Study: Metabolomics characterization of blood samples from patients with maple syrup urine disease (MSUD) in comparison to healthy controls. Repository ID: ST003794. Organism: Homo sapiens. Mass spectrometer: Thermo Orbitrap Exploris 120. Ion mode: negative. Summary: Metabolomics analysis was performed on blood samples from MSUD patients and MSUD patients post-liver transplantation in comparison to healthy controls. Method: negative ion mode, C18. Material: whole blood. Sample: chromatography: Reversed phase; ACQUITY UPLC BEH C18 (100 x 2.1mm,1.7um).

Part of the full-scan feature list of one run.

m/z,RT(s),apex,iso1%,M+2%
168.8354,24,1.9e6,-,-
172.8293,24,1.5e6,-,-
340.9459,24,1.4e6,24,18
244.9637,24,9.7e5,-,-
174.8284,24,7.1e5,-,-
330.9172,24,5.9e5,35,55
373.0584,24,5.4e5,-,-
251.0468,24,3.5e5,-,-
426.9311,24,3.4e5,37,58
206.9078,24,3.2e5,-,-
320.8884,24,2.8e5,-,-
216.9367,24,2.8e6,14,50
284.9244,24,2.2e6,-,-
144.9225,24,2.0e6,-,-
132.9224,24,1.9e6,-,-
408.9332,24,1.8e6,34,30
100.9325,24,9.5e5,-,-
286.9215,24,8.5e5,-,-
114.9876,24,8.2e5,-,-
476.9202,24,8.2e5,-,-
132.8669,24,6.8e5,-,-
116.9198,24,5.4e5,-,-
398.9043,24,5.1e5,-,-
134.8642,24,4.6e5,-,-
466.8915,24,3.4e5,-,-
164.9473,24,3.1e5,-,-
259.0784,25,2.3e6,17,17
430.9275,25,2.2e6,22,-
352.9118,25,1.9e6,-,-
327.0657,25,1.1e6,-,-
129.9748,25,1.1e6,-,-
463.0403,25,9.3e5,-,-
566.9022,25,8.7e5,-,-
395.0527,25,8.2e5,-,-
354.9086,25,7.7e5,-,-
420.8992,25,6.1e5,-,-
242.9394,25,6.0e5,-,-
360.9704,25,4.0e5,-,-
368.9989,25,3.9e5,-,-
530.8627,25,3.6e5,-,-
